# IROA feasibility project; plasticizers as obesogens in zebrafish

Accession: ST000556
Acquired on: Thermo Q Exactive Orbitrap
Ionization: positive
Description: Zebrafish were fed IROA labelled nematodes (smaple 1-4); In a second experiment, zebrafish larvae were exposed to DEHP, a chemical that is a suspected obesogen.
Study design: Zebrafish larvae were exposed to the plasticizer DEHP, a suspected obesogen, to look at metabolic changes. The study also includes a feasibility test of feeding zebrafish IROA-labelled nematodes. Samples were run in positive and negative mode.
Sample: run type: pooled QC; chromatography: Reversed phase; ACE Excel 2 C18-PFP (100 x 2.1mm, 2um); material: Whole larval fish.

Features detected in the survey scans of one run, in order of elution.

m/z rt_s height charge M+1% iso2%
406.156 55 8.5e5 1 18 -
136.048 55 7.0e5 - - -
128.076 55 2.5e5 - - -
119.081 55 1.5e5 - - -
139.062 55 3.1e5 - - -
160.071 55 1.9e5 - - -
184.060 56 2.1e5 - - -
146.081 56 3.0e5 - - -
82.026 56 2.3e5 - - -
163.109 56 1.0e6 - - -
173.092 56 7.5e5 - - -
81.521 56 4.4e5 - - -
85.028 56 1.5e5 - - -
123.011 56 2.4e5 - - -
168.033 57 3.5e5 - - -
191.018 57 2.2e5 - - -
126.022 57 1.4e5 - - -
323.217 57 1.0e6 1 18 -
157.061 57 1.3e6 1 6 -
184.094 57 5.3e5 - - -
200.068 57 2.8e5 - - -
118.525 57 2.8e5 - - -
127.050 57 2.1e5 - - -
299.160 57 1.9e5 1 17 -
153.021 58 6.8e5 - - -
279.192 58 2.8e5 - - -
192.032 58 1.4e6 - - -
143.081 58 7.2e5 - - -
219.098 58 1.7e5 - - -
146.027 58 1.6e5 - - -
337.015 59 4.4e5 - - -
305.206 59 6.3e5 1 13 -
148.096 59 3.6e5 1 7 -
139.531 59 6.2e5 - - -
109.521 59 3.1e5 - - -
143.031 59 2.6e5 - - -
103.039 59 1.0e6 1 5 -
185.042 59 6.9e5 1 6 -
257.161 59 3.4e5 1 14 -
142.034 59 2.5e5 - - -
180.087 59 2.4e5 1 8 -
151.039 59 2.0e5 2 13 -
127.039 59 1.7e5 - - -
247.012 59 1.3e5 - - -
204.043 60 4.8e5 1 7 5
130.526 60 4.3e5 - - -
97.029 60 2.0e5 - - -
85.028 60 2.1e5 - - -
82.537 60 1.4e5 - - -
247.201 60 2.1e5 1 13 -
182.057 61 6.7e5 1 9 7
145.099 61 3.3e5 - - -
100.033 61 2.8e5 - - -
185.030 61 2.1e5 - - -
182.984 61 1.1e6 - - -
84.960 61 4.3e5 - - -
91.027 61 3.8e5 - - -
146.538 61 3.1e5 - - -
158.961 61 3.1e5 - - -
217.068 61 2.6e5 1 13 -
212.113 61 2.5e5 1 8 -
162.997 61 2.1e5 - - -
84.080 61 2.1e5 1 6 -
145.049 61 1.7e5 - - -
158.002 61 1.7e5 - - -
139.963 61 1.5e5 - - -
130.966 61 1.4e5 - - -
128.019 61 3.0e5 1 15 -
167.012 61 2.5e5 - - -
122.019 61 2.3e5 - - -
110.009 61 1.8e5 1 15 14
184.986 61 1.7e5 - - -
130.008 61 1.4e5 - - -
139.982 62 5.3e5 - - -
102.970 62 1.6e5 - - -
146.044 62 5.0e5 1 7 -
128.034 62 2.1e5 - - -
128.071 62 2.0e5 1 8 -
143.997 62 7.4e5 1 3 -
229.130 62 5.7e5 1 9 -
188.091 62 2.4e5 1 9 -
144.150 62 1.4e5 - - -
159.969 62 8.0e5 1 3 -
102.034 62 3.2e5 - - -
125.515 62 2.4e5 - - -
116.510 62 2.0e5 - - -
189.123 62 2.8e5 1 9 -
157.011 62 2.6e5 1 6 -
229.118 62 2.1e5 1 10 -
143.081 63 1.9e5 - - -
232.129 63 1.3e5 - - -
170.042 63 2.1e5 - - -
125.018 63 1.6e5 - - -
145.035 63 1.3e5 - - -
148.060 64 1.2e6 1 5 -
106.050 64 3.0e5 - - -
130.050 64 2.0e5 - - -
176.984 64 1.0e6 - - -
179.022 64 5.7e5 1 5 -
131.534 64 2.1e5 - - -
220.049 64 2.0e5 - - -
78.520 64 1.6e5 - - -
97.033 64 1.6e5 - - -
200.097 64 1.4e5 2 30 -
107.020 64 1.0e6 - - -
99.034 64 7.9e5 - - -
105.540 64 6.7e5 - - -
178.053 64 4.7e5 1 8 -
113.964 64 3.8e5 - - -
125.552 64 3.5e5 - - -
371.019 64 3.4e5 1 17 10
197.077 64 2.6e5 - - -
273.081 64 2.5e5 1 14 -
134.561 64 2.5e5 - - -
97.050 64 2.4e5 - - -
105.536 64 1.9e5 - - -
117.048 64 1.8e5 - - -
177.070 64 1.6e5 - - -
221.043 64 1.4e5 - - -
167.092 64 1.4e5 - - -
114.044 64 1.2e6 - - -
189.073 64 6.0e5 1 9 -
98.512 64 4.2e5 - - -
198.087 64 3.8e5 1 8 -
249.107 64 2.3e5 - - -
175.071 64 1.5e5 - - -
126.066 64 1.9e5 - - -
108.541 64 1.9e5 - - -
226.118 64 1.4e5 - - -
87.525 65 1.3e6 - - -
180.013 65 1.3e5 - - -
218.011 65 1.7e5 - - -
83.060 65 1.2e6 1 6 -
230.095 65 7.6e5 - - -
252.077 65 4.6e5 - - -
278.091 65 4.0e5 - - -
78.520 65 2.0e5 - - -
268.052 65 1.8e5 - - -
246.090 65 1.4e5 - - -
136.048 66 4.0e5 - - -
235.165 66 3.9e5 - - -
131.118 66 3.8e5 - - -
319.117 66 2.4e5 - - -
73.078 66 2.3e5 - - -
148.096 66 2.4e5 - - -
273.111 66 2.2e5 - - -
390.189 66 4.8e5 - - -
203.052 66 1.6e5 - - -
83.061 67 1.3e6 - - -
146.092 67 1.5e5 - - -
257.147 67 1.4e5 - - -
81.521 67 6.1e5 - - -
162.050 67 4.9e5 - - -
202.039 67 4.4e5 - - -
109.521 67 2.5e5 - - -
110.009 67 1.5e5 - - -
231.133 67 1.4e5 - - -
189.123 67 2.5e5 - - -
167.012 67 2.5e5 - - -
143.032 67 2.5e5 - - -
217.118 67 3.8e5 - - -
205.002 67 1.6e5 - - -
118.526 67 1.4e5 - - -
70.013 68 5.7e5 - - -
298.130 68 4.2e5 1 16 -
132.066 68 1.3e6 1 5 -
219.008 68 2.8e5 - - -
181.052 68 1.1e6 - - -
160.096 68 5.7e5 1 8 -
158.961 68 3.2e5 - - -
130.008 68 1.5e5 - - -
130.966 68 1.4e5 - - -
139.982 68 5.1e5 - - -
81.521 68 3.7e5 - - -
92.522 68 1.6e5 - - -
102.970 68 1.6e5 - - -
110.008 68 1.5e5 - - -
158.003 68 1.3e5 - - -
177.019 68 1.3e5 - - -
84.960 68 4.3e5 - - -
91.027 68 3.9e5 - - -
102.034 68 3.2e5 - - -
128.019 68 2.5e5 - - -
122.019 68 2.0e5 - - -
162.998 68 1.9e5 - - -
184.985 68 1.6e5 - - -
171.076 69 1.3e6 1 7 -
88.023 69 1.2e6 - - -
143.997 69 6.5e5 - - -
100.033 69 1.9e5 - - -
104.071 69 8.3e5 1 5 -
79.021 69 4.5e5 - - -
129.102 69 3.3e5 - - -
101.003 69 1.6e5 - - -
126.052 69 3.9e5 1 5 -
112.028 69 2.6e5 - - -
176.103 70 5.2e5 1 7 -
132.523 70 2.4e5 - - -
132.527 70 1.4e5 - - -
150.039 70 1.4e5 - - -
